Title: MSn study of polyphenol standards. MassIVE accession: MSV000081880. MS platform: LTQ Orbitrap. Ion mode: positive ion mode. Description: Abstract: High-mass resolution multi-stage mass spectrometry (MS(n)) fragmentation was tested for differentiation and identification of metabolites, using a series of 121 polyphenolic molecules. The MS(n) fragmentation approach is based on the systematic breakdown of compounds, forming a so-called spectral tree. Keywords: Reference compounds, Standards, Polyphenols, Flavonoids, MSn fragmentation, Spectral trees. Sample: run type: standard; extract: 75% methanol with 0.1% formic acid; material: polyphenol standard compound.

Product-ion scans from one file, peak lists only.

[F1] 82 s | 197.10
strong (>30%): 119.0492 179.0858 182.0729
medium (5-30%): 91.0542 103.0542 141.0700 155.0857 167.0858 169.1014 197.0964
weak (<5%): 129.0701 153.0700 154.0780 178.0783 181.0653

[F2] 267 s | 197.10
strong (>30%): 119.0491 179.0857 182.0728
medium (5-30%): 91.0541 103.0541 155.0856 167.0856 169.1013 197.0962
weak (<5%): 129.0697 141.0700 153.0699 154.0777 178.0780 181.0652

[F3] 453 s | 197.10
strong (>30%): 119.0491 179.0856 182.0728
medium (5-30%): 91.0541 103.0541 155.0857 167.0856 169.1013 197.0962
weak (<5%): 129.0699 141.0699 153.0699 154.0776 178.0781 181.0650

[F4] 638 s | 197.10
strong (>30%): 119.0491 179.0856 182.0728
medium (5-30%): 91.0541 103.0541 141.0698 155.0856 167.0856 169.1013 197.0963
weak (<5%): 129.0700 153.0701 154.0779 178.0778 181.0649

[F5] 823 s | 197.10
strong (>30%): 119.0490 179.0856 182.0727
medium (5-30%): 91.0540 103.0541 141.0699 155.0855 167.0856 169.1012 197.0961
weak (<5%): 129.0699 153.0699 154.0779 178.0776 181.0647
